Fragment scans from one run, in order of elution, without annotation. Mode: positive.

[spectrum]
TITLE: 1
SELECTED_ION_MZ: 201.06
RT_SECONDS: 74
     Mass       int
   128.80       100
   182.84        26
   110.84        22
   146.75        18
    82.82         3
   172.97         2
   159.13         2
   100.91         1
   128.02         1
   194.16         1
   116.95         1
   152.25         1
   181.83         1
   177.60         1
   165.07         1
   152.90         1
   200.70         1

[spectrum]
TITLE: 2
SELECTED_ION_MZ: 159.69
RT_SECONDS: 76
     Mass       int
   128.94       100
   159.70        94
   146.76        77
   141.85        75
    88.72        59
   114.85        40
   131.07        21
   146.10        21
   136.12        18
   115.72        17
   125.80        16
   130.01        12
   148.60        11
   128.25        10
   131.77        10
    90.72        10
   111.37         9
   103.68         9
   120.69         9
   135.07         8
   114.07         7
   137.60         7
   126.89         7
   153.81         6
   150.31         6
   149.32         6
   133.98         5
   133.27         5

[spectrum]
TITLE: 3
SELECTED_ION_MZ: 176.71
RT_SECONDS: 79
     Mass       int
   158.89       100
   176.71        67
   132.92        15
   148.94        11
   157.96        10
   135.28         7
   153.50         6
   135.88         5
   144.18         5
   107.61         4
   150.51         4
   147.97         4
    88.77         3
   133.90         3
   121.02         3
   116.77         3
   163.91         3
    98.96         3
   149.83         3
   118.82         3
   131.13         3
    94.26         3
   152.57         3
   136.81         2
   108.75         2
   161.89         2
   165.46         2
   168.91         2

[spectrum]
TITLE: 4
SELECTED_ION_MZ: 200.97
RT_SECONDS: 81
     Mass       int
   128.80       100
   182.90        28
   110.80        19
   146.73        14
   100.91         5
   152.90         4
   128.04         4
   127.39         2
   170.65         1
   107.21         1
   155.69         1
   195.46         1
   164.68         1
   131.03         1

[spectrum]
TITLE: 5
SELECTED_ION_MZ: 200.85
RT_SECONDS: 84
     Mass       int
   128.79       100
   182.91        37
   146.83        24
   110.81        13
   127.97         7
   200.53         3
   152.71         3
   164.95         3
   101.04         2
   182.16         2
   145.98         2
   126.75         1
   119.24         1
   170.92         1
    81.83         1
   144.83         1

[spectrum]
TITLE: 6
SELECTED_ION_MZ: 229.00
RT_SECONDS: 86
     Mass       int
   210.83       100
   146.80        67
   128.76        47
   140.88        17
   192.91        17
   100.86         5
   110.99         4
   145.52         4
   228.67         3
    71.15         3
    82.90         2
   200.43         2
   218.30         2
   190.92         2
   154.95         1
   125.42         1

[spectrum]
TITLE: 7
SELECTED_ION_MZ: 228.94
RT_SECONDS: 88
     Mass       int
   210.88       100
   146.75        56
   128.77        52
   192.86        15
   140.95        10
   110.82         9
    82.89         8
   214.84         6
   100.91         3
   127.93         3
   228.81         3
   205.10         3
   211.70         3
   160.85         2
   186.96         2
   216.05         2
   202.98         2
   169.26         2
   208.36         2
   155.06         2
   145.98         2
   200.90         2
   209.92         1
   199.97         1
    82.04         1
   194.32         1
   182.87         1

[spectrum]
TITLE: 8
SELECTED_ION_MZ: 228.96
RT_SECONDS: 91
     Mass       int
   210.88       100
   146.78        92
   128.79        75
   193.02        23
   140.80        13
   110.91        10
   100.89         8
   127.22         8
   210.12         6
   209.06         5
    70.95         4
    82.97         4
   145.65         4
   229.06         3
   202.59         1
   165.07         1

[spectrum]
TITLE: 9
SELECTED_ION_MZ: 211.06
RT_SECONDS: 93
     Mass       int
   193.00       100
   182.97        80
   194.03        24
    85.91        24
    69.86        20
   155.05        18
   140.74         8
   138.17         8
   174.91         8
   147.04         7
   126.93         7
   131.33         6
   167.22         6
   181.81         5
   109.04         4
    70.88         4
   110.89         3
   156.71         3
   163.05         3
   150.37         3
   164.85         3
   169.03         3
   128.56         2
   191.38         2
   180.90         2
   147.66         2
   137.24         2
   100.89         2

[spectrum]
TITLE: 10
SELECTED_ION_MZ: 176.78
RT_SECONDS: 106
     Mass       int
   158.93       100
   176.82        70
   148.77        14
   153.90         6
   134.94         5
   166.86         4
   126.97         3
   165.49         3
   121.12         3
   158.21         3
   118.13         3
   119.96         2
   152.47         2
   144.49         2
    78.50         1
   133.97         1
   118.96         1
    84.14         1

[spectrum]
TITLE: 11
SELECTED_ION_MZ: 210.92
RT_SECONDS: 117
     Mass       int
   192.91       100
   183.00        90
   126.88        37
   174.95        28
    85.94        25
    69.95        22
   193.89        19
   204.28        11
   155.12        11
   147.01        10
   140.83         9
   119.13         9
   150.17         8
   165.67         8
    85.06         7
   182.19         7
   167.09         6
   128.86         5
   108.91         5
   156.65         3
   111.02         3
   138.21         3
    70.94         3
    84.42         3
    83.06         3
   139.04         2
   211.08         2
   166.30         2

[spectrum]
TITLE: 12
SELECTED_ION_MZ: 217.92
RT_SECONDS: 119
     Mass       int
   200.86       100
   189.03        31
   170.45        24
   199.33        15
   160.86        14
   128.87        11
   146.93         9
    91.10         7
   189.94         7
   200.26         6
   217.53         6
   172.44         6
   203.85         5
   154.83         5
   117.88         5
   163.09         5
   176.80         5
   119.98         5
   181.01         4
   142.69         4
   113.90         4
   191.11         3
   159.67         3
   132.93         3
   145.20         3
   193.51         2
   100.05         2
   214.15         2

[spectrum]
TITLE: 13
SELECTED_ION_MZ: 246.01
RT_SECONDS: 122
     Mass       int
   120.11       100
   228.94        83
   217.06        75
   216.45        19
   121.07        16
   218.04        15
    70.08        13
   137.89         7
   131.10         5
   200.09         5
   188.95         5
   181.07         4
   222.22         4
   224.42         4
    93.05         3
   234.26         3
   135.91         3
    97.98         3
   172.11         3
   161.06         2
   228.07         2
   245.92         2
   200.94         2
   182.01         1
   227.11         1
   153.25         1
    71.00         1
   190.00         1

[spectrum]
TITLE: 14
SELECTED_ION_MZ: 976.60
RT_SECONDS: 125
     Mass       int
   874.43       100
   812.46        70
   974.24        58
   845.45        39
   931.02        37
   947.49        28
   765.81        24
   804.21        16
   817.18        14
   515.12        13
   825.95         9
   976.71         6

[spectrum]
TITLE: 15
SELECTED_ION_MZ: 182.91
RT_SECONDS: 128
     Mass       int
   159.61       100
   141.85        31
   128.91        29
   158.83        12
   110.88        12
   182.83        10
   177.60         7
   128.20         5
   153.89         5
   155.09         5
   164.91         4
   152.87         4
   157.87         3
   140.95         2
   163.95         2
   138.16         2
   126.93         2
   171.32         2
    85.90         1
    70.93         1
   122.99         1
   156.96         1
   176.59         1

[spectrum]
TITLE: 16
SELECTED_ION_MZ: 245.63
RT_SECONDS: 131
     Mass       int
   120.04       100
   217.05        85
   228.97        40
    70.08        23
   228.06        22
   216.38        17
   181.05        16
   198.80        10
   200.72         9
   202.58         9
   172.17         7
   199.74         5
    71.07         5
   132.16         5
   214.61         5
   145.23         5
   235.92         5
   240.44         4
   188.92         4
   227.22         4
   230.03         3
   160.80         3
   217.95         3
   152.41         2
   112.75         2
   125.06         2
   201.56         2
   121.08         1

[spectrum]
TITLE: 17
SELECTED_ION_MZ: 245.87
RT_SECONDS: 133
     Mass       int
   120.08       100
   217.02        85
   229.02        48
   228.27        34
    70.10        13
   200.00        11
   225.29        11
   239.52         8
   120.91         8
   182.33         7
   245.79         7
   222.74         7
   207.15         7
   189.14         6
   119.30         5
   218.06         5
   132.26         4
   214.26         4
   130.91         4
   203.36         4
   162.22         3
   145.18         3
   221.70         3
   226.64         3
   237.67         3
   234.13         3
   200.77         2
   240.64         2

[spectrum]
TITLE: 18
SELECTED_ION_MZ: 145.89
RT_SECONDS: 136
     Mass       int
   145.71       100
   142.92        43
   126.69        38
   118.12        35
   134.62        35
   127.65        30
   135.69        17
   116.82        16
    86.02        15
    98.89        14
   112.90        14
   133.40        13
    84.78        10
   102.07         8
    71.01         6
   120.06         6
   103.06         2

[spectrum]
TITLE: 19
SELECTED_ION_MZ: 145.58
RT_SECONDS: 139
     Mass       int
   126.86       100
   142.66        72
   134.71        68
   135.55        65
   118.13        52
    60.87        35
    85.31        25
   110.47        24
   142.04        14
    70.34        14
   131.17        11
   127.71        11
   117.00        10
   105.62         8
   105.01         4

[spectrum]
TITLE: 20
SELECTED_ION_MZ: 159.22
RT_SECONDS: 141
     Mass       int
   128.82       100
   146.48        90
    88.81        69
   130.83        68
   114.84        37
   149.24        29
   106.89        26
   135.79        26
   107.97        23
    78.99        19
   124.73        19
   141.84        18
   153.07        16
    90.85        15
    96.82        14
    80.66        12
   140.63        10
   113.58        10
   144.95         8
   101.82         8
   153.90         8
   147.61         7
   138.10         7
   157.02         7
    56.95         5
   143.23         5
    72.07         5
    98.85         5

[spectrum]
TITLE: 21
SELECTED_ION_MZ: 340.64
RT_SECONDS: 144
     Mass       int
   340.42       100
   169.78        74
   293.25        38
   317.33        36
   277.62        31
   329.56        31
   242.95        28
   266.85        22
   311.76        20
   316.53        20
   128.77        19
   284.60        18
   328.83        17
   322.46        15
   230.90        14
   198.27        13
   296.97        12
   321.13        11
   324.78        11
   338.95        11
   226.91        11
   312.43        10
   330.32         9
   283.43         5
   214.48         4
   253.74         3

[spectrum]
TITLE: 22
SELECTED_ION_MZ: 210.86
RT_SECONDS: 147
     Mass       int
   192.89       100
   183.06        79
    69.96        53
   194.07        33
    85.90        32
   126.84        13
   155.20        12
   146.88        11
   166.10         9
   140.92         9
   138.21         8
   164.77         7
   182.37         6
   175.13         6
   147.80         5
   110.53         5
    71.23         4
   128.84         4
   167.08         4
   108.61         4
   210.49         4
    68.93         3
   196.36         3
   130.98         3
   199.85         3
    82.79         2
   112.90         2
   168.07         2

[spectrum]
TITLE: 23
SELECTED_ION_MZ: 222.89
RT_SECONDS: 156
     Mass       int
   164.99       100
    96.68        71
   177.98        61
   223.02        58
   118.93        48
   175.79        46
   204.56        42
   180.41        40
   136.31        26
   176.72        23
   194.92        22
   220.61        21
   130.19        17
   139.05        16
   135.46         9
   160.02         8
   162.70         7
   161.72         7
   140.81         6
   149.07         6
   131.00         5
   122.89         5
   125.92         5
   124.86         4
   145.02         4
   178.98         3
   120.92         2
    97.40         1

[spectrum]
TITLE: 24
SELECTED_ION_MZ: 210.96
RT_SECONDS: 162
     Mass       int
   183.02       100
   192.91        87
    69.89        36
    85.92        34
   194.18        29
    70.88        12
   154.92        12
   182.32        12
   174.97         9
   127.05         8
   146.66         7
   141.03         7
   128.95         6
   166.12         6
   137.87         5
    79.02         4
   210.97         4
   111.00         4
   113.44         3
    98.84         3
   142.15         3
    82.78         3
   164.92         3
   150.93         3
   209.15         3
   125.14         2
   186.81         2
   167.01         2

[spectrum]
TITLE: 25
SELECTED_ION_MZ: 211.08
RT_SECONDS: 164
     Mass       int
   182.97       100
   192.93        90
    69.90        57
    85.93        27
   154.89        27
   165.27        18
   126.91        17
   140.92        12
   194.03        10
   138.10        10
   166.08         9
    97.96         8
   173.74         7
   149.20         7
   156.90         6
   195.07         5
    70.81         5
    99.67         5
   168.97         5
   170.88         5
    80.96         4
   174.82         4
   146.68         4
   134.08         3
   201.61         3
   124.23         3
    82.71         2
   111.02         2

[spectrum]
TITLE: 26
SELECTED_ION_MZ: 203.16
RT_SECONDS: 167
     Mass       int
   129.36       100
   185.11        63
   174.62        41
   120.69        35
   115.75        29
   184.02        28
    82.94        18
   191.46        17
   148.73        13
   183.38        11
   131.05         9
   125.73         7

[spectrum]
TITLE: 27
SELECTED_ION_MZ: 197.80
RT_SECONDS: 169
     Mass       int
   169.04       100
   162.67        96
   179.95        83
   140.87        24
   145.05        21
   179.20        18
   187.74        15
   169.92        13
   112.92        12
   140.09        12
   178.45        12
   126.94        11
   160.48        10
   157.82         9
   180.69         8
   161.83         6
    71.91         5
   124.89         5
   124.04         4
   143.59         4
   186.60         4
   158.51         3
   177.55         3
   138.94         3
   171.82         2
   137.07         2
   133.88         1

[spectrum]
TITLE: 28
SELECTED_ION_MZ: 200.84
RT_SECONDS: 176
     Mass       int
   128.77       100
   182.99        26
   146.85        17
   110.84        16
   146.18         6
   152.76         5
   182.10         4
   127.90         3
   169.94         3
   100.69         2
   190.92         1
   166.43         1
   136.89         1
   158.74         1
   177.32         1

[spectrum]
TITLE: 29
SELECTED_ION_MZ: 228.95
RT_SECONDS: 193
     Mass       int
   210.85       100
   146.80        56
   128.79        37
   192.91        11
   110.82         7
   140.83         6
   100.84         5
   145.98         4
    82.76         3
   229.00         3
   140.07         2
    70.79         2
   183.10         2
   209.59         1

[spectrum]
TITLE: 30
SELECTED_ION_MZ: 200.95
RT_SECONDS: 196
     Mass       int
   128.82       100
   182.89        28
   146.74        21
   110.91        15
   128.15        10
   101.05         5
   164.88         5
   200.65         2
   145.65         2
   152.80         2

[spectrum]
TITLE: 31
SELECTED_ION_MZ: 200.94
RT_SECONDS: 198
     Mass       int
   128.77       100
   182.93        24
   110.83        20
   146.85        17
   146.24         5
   127.92         3
   100.88         3
   127.30         3
   152.59         2
   164.87         2
   123.93         1

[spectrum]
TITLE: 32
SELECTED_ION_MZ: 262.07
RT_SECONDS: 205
     Mass       int
   243.96       100
   233.87        32
   216.07        30
   129.92         6
   197.69         5
   225.78         5
   195.77         4
   117.94         4
   237.32         3
   242.95         2
   174.75         2
   101.55         2
   214.90         1
   175.73         1

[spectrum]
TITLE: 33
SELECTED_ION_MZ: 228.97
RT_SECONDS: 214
     Mass       int
   210.88       100
   146.85        68
   128.85        41
   146.11        19
   193.00        14
   140.86        11
   101.10         7
   128.13         5
    83.02         4
   209.68         4
    70.95         3
   111.00         3
   171.45         3
   192.13         2
   183.89         2
   113.34         2
   229.09         2

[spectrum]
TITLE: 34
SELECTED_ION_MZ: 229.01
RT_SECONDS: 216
     Mass       int
   210.89       100
   128.82        68
   146.83        55
   192.95        15
   146.16        14
   140.91        13
   110.94         6
   110.22         6
   100.87         6
   127.78         5
   228.83         4
    83.05         3
   134.48         3
   142.96         2
   210.14         2
   209.37         2
   126.93         2
   181.46         2
   221.48         1
   144.74         1
   175.19         1

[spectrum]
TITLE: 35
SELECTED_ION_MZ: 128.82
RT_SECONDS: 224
     Mass       int
   110.86       100
   101.09        14
   128.83        11
    56.97         4
    84.03         3
   127.00         3
    85.04         2
    99.88         1
    45.02         1

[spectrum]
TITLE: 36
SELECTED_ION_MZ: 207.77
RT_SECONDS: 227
     Mass       int
   125.02       100
   189.01        90
   184.80        70
   151.19        66
   179.28        65
   136.98        63
   176.44        62
   207.73        58
   190.00        55
   117.84        54
   165.13        51
   106.97        45
   164.25        41
   165.76        37
   149.06        32
   147.21        29
   172.10        25
   178.36        25
   109.31        24
   131.03        23
   157.75        22
   184.14        22
   134.20        18
   193.64        16
   202.36        16
   192.15        15
   159.36        15
   148.03        13

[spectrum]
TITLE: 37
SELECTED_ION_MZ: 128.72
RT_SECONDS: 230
     Mass       int
   110.88       100
   100.88        18
   128.85        14
   110.11         7
    82.99         5
   104.88         4
    99.56         3
    82.30         3
    88.82         2
   118.55         2
   113.85         1

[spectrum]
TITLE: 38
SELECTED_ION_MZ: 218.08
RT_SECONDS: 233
     Mass       int
   203.10       100
   200.85        55
   172.21        10
   159.62        10
   218.22         9
   175.76         8
   189.19         8
   176.94         7
   148.01         5
   160.92         5
   188.55         5
   135.95         4
   128.59         4
   194.59         4
   174.86         4
   198.78         3
    99.10         3
   143.09         3
   206.98         3
   196.88         2
   202.04         2
    67.58         2
   129.92         2
   170.93         2
   192.08         2
   179.76         2
    69.97         1
    87.71         1

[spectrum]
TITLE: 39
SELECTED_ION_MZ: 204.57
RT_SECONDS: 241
     Mass       int
   176.95       100
   187.02        62
   163.06        41
   120.04        41
   148.13        39
   186.07        26
   172.00        23
   104.80        22
   128.83        20
   149.19        18
   154.20        18
   180.57        17
   189.83        15
   109.94        12
   188.02        12
   145.97        10
   125.79         9
   123.58         8
   193.76         8
    93.96         7
   160.90         6
    70.98         5
   129.76         3
   161.87         2

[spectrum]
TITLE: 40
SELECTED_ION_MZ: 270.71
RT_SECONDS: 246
     Mass       int
   251.91       100
   270.34        91
    98.64        91
   264.82        85
   148.75        82
   135.12        73
   116.78        67
   252.93        65
   214.70        60
    78.90        60
   219.25        59
   184.77        59
   241.36        57
   152.81        55
   156.82        51
   233.33        51
   216.01        50
   228.57        48
    96.79        47
   242.11        46
   255.27        45
   167.01        41
   124.92        40
   234.10        40
   195.22        38
   121.09        38
    93.14        34
   259.31        31

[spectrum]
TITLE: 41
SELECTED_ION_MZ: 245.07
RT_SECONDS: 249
     Mass       int
   120.14       100
   216.95        52
    69.88        19
   208.99        13
   181.08         8
   229.77         8
   161.02         6
   244.96         6
   226.83         5
   144.97         5
   224.18         4
   131.03         3
   215.55         3
   163.10         3
   132.86         3
   202.19         2
   188.11         2
   134.66         2
   189.26         2
   228.50         2

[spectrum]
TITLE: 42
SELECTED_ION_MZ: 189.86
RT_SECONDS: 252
     Mass       int
   117.67       100
   142.93        62
   189.61        60
   161.37        46
   172.27        41
   162.21        39
   164.66        39
    98.71        39
   143.86        32
   146.95        26
   165.99        22
   182.41        17
   145.71        17
   174.10        16
   149.20        16
    85.91        14
   126.69        12
   157.02        12
    79.37        11
   138.95        10
   120.04         8
   144.77         7
   130.93         4
   125.32         4

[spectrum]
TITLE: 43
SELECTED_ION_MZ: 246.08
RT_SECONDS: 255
     Mass       int
   120.07       100
   228.92        92
   216.99        73
    69.97        22
   121.03        12
   228.17         8
   199.82         8
   217.98         8
   227.08         7
   215.99         7
   130.97         5
   206.91         5
   153.86         5
   181.17         4
   149.03         4
   203.00         3
   237.33         3
   112.02         3
   175.05         2
   119.13         2
   213.17         2
   172.52         2
   200.90         2
   204.01         2
   191.13         2
   155.02         1
   146.76         1
   221.75         1

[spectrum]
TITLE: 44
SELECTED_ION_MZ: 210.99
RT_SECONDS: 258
     Mass       int
   193.03       100
   183.03        41
    85.82        34
   192.43        19
   126.84        19
   194.17        18
   141.03        17
   130.87        11
    69.94        11
   175.00        10
   109.01         9
   129.01         7
   146.83         6
   155.03         5
   181.10         5
   136.59         5
   167.12         5
    70.83         4
   110.45         4
   164.83         4
   157.15         4
   165.89         3
   138.86         3
    67.85         3
    91.06         3
   152.47         2
   120.98         2
   182.22         2

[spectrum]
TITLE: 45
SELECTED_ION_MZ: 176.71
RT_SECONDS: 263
     Mass       int
   158.99       100
   177.03        21
   134.80        16
   176.38        16
   133.01        12
   157.90        12
   148.99        11
   165.07         5
   119.14         4
   148.16         4
   160.26         2
   170.62         2
   149.78         2
   120.69         2
   118.10         2
   139.32         2
   130.95         1
    88.88         1
    93.22         1

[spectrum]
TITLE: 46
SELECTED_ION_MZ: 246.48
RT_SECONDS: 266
     Mass       int
   228.98       100
   228.31        23
   120.25        11
   121.18         5
   218.01         4
    71.07         4
   218.91         3
   238.66         3
   119.03         3
   244.63         3
   216.65         2
   235.49         2
   211.17         2
   203.08         2
   246.57         2
   190.08         2
   115.89         1
   194.68         1
   222.89         1

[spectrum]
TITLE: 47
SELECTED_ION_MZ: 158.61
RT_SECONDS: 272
     Mass       int
   124.72       100
   128.91        81
   140.75        47
   106.71        38
   146.59        33
   147.75        30
   131.02        24
    96.79        19
   148.61        19
   124.06        18
    88.94        18
   142.88        18
    71.14        13
   141.74        11
   114.75         9
   114.01         9
   140.11         9
   116.96         9
   125.77         7
    78.92         7
    88.31         6
   153.71         6
    90.64         5
   111.49         4
    59.94         4
   132.74         3
   137.87         3
   126.96         3

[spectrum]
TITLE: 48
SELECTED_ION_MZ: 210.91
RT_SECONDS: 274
     Mass       int
   192.86       100
   182.99        73
    69.96        26
   175.05        23
    85.93        21
   126.99        20
   194.19        13
   128.81        12
   154.91        11
   147.00        11
   138.00        11
   166.73         7
    70.86         7
   169.11         6
    96.97         5
    81.05         5
   180.96         4
   100.79         4
   111.08         4
   200.59         3
   156.85         3
   153.30         3
   164.87         3
   140.00         3
   167.49         3
   182.16         2
   191.28         2
   107.31         2

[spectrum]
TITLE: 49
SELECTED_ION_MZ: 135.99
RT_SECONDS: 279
     Mass       int
   107.88       100
    96.88        58
    90.94        43
   118.40        43
    78.91        37
   104.98        35
   125.62        15
    93.06        14
    80.96         9
    97.84         7

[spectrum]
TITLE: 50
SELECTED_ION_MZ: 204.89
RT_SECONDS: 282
     Mass       int
   149.03       100
   176.94        94
   186.08        37
   119.90        34
   176.12        33
   203.12        21
    94.21        18
   187.05        17
   188.06        16
   163.36        16
    98.23        15
   129.78        15
   128.65        13
   146.51        13
   158.98        12
   162.21        11
    86.08        11
   178.34        11
   134.13         9
   159.72         9
   132.90         9
   175.40         8
   189.89         8
   108.61         8
   117.98         8
   180.33         8
    86.99         7
   131.26         6

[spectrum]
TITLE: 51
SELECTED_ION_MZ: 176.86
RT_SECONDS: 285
     Mass       int
   158.87       100
   176.92        52
   157.97        12
   149.16         9
   134.83         6
   170.75         5
   165.37         2
   148.11         2
    57.72         2
   129.69         2
   153.69         1
   161.05         1
   132.84         1
   159.49         1

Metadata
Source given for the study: lichen-associated bacterial communities
Acquired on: Ion trap LC/MS Thermo
Preparation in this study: Bacterial extracts analysed by LC-MS on a Thermo ion trap instrument in positive ionisation mode.
Sample: method: positive mode, ion trap LC-MS
Data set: lichen-associated bacterial communities extracts positive mode
